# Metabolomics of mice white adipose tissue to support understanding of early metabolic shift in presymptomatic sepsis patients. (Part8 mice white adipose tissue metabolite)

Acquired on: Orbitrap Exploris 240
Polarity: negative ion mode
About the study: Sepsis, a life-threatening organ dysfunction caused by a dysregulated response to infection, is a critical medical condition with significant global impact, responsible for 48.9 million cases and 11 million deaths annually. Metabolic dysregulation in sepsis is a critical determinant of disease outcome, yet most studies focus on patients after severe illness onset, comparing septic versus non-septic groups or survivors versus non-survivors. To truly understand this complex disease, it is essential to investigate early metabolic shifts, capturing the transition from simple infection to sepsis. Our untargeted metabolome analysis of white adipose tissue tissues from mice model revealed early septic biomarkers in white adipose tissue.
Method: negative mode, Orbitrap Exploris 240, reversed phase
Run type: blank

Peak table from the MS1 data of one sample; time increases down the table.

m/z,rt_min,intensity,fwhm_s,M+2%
492.223,4.02,2.8e4,3,-
506.168,4.02,2.8e4,3,-
392.979,4.02,2.6e4,5,-
257.078,4.02,2.6e4,5,-
493.211,4.03,9.6e4,5,-
475.377,4.03,8.9e4,3,-
424.235,4.03,8.6e4,4,-
266.023,4.03,8.0e4,3,-
432.011,4.03,7.6e4,6,-
702.096,4.03,7.4e4,4,-
326.206,4.03,6.4e4,4,-
397.276,4.03,5.8e4,3,-
589.369,4.03,5.5e4,3,-
397.215,4.03,4.7e4,4,-
268.020,4.03,4.6e4,3,-
197.890,4.03,4.4e4,15,-
230.047,4.03,4.3e4,5,-
443.220,4.03,4.3e4,3,-
393.202,4.03,4.2e4,3,-
527.163,4.03,4.2e4,4,-
902.613,4.03,4.2e4,3,-
398.006,4.03,4.0e4,6,-
327.084,4.03,3.9e4,6,-
273.048,4.03,3.8e4,4,-
157.931,4.03,3.6e4,8,-
638.310,4.03,3.6e4,3,-
303.071,4.03,3.4e4,3,-
299.058,4.03,3.3e4,3,-
239.087,4.03,3.3e4,3,-
434.011,4.03,3.2e4,7,-
266.093,4.03,2.6e4,4,-
287.076,4.03,2.6e4,4,-
128.878,4.04,1.0e5,7,-
335.228,4.04,8.8e4,3,-
240.076,4.04,6.9e4,5,-
369.189,4.04,6.7e4,3,-
424.217,4.04,5.7e4,4,-
145.941,4.04,5.6e4,35,-
140.150,4.04,5.1e4,5,-
447.206,4.04,5.0e4,4,-
543.157,4.04,4.3e4,4,-
377.223,4.04,4.0e4,3,-
474.370,4.04,3.4e4,3,-
89.941,4.04,3.4e4,6,-
539.163,4.04,3.0e4,3,-
309.070,4.04,2.8e4,6,-
227.067,4.04,2.5e4,3,-
103.920,4.05,7.3e4,24,-
403.008,4.05,7.3e4,7,19
274.038,4.05,7.2e4,5,-
187.861,4.05,6.7e4,9,-
164.836,4.05,6.4e4,8,-
339.838,4.05,5.0e4,7,-
153.900,4.05,4.6e4,7,-
189.858,4.05,4.5e4,9,-
330.072,4.05,4.4e4,4,-
106.944,4.05,4.2e4,19,-
283.061,4.05,4.0e4,4,-
443.005,4.05,4.0e4,5,-
548.939,4.05,3.2e4,8,-
193.877,4.05,3.2e4,6,-
431.003,4.05,2.6e4,6,-
264.009,4.05,2.6e4,4,-
213.918,4.06,5.7e4,8,-
229.937,4.06,5.5e4,8,-
352.054,4.06,3.6e4,6,-
163.929,4.06,3.4e4,9,-
238.858,4.06,3.3e4,10,-
560.939,4.06,2.9e4,6,-
203.890,4.08,3.6e4,17,-
169.907,4.09,6.3e4,48,-
172.830,4.09,3.0e4,12,-
343.995,4.10,9.0e4,27,-
141.912,4.11,6.1e4,260,-
143.884,4.13,8.7e4,86,-
267.887,4.13,3.1e4,43,-
224.921,4.13,2.8e4,14,-
189.871,4.14,1.2e5,86,-
173.926,4.14,1.1e5,9,-
252.916,4.14,1.1e5,86,-
275.919,4.14,8.6e4,43,-
85.947,4.14,8.6e4,9,-
119.908,4.14,6.5e4,8,-
145.881,4.14,5.4e4,15,-
115.921,4.14,3.6e4,8,-
159.860,4.14,3.6e4,14,-
163.897,4.14,3.2e4,6,-
134.895,4.14,3.1e4,5,-
143.910,4.14,2.6e4,129,-
265.890,4.15,1.1e5,15,-
157.863,4.15,5.8e4,24,-
155.910,4.15,5.3e4,59,-
101.934,4.15,4.3e4,7,-
216.870,4.15,4.3e4,28,-
130.936,4.15,3.9e4,5,-
99.926,4.15,2.9e4,10,-
121.904,4.15,2.8e4,6,-
261.851,4.15,2.7e4,15,-
159.894,4.16,4.0e4,22,-
332.796,4.16,2.7e4,56,-
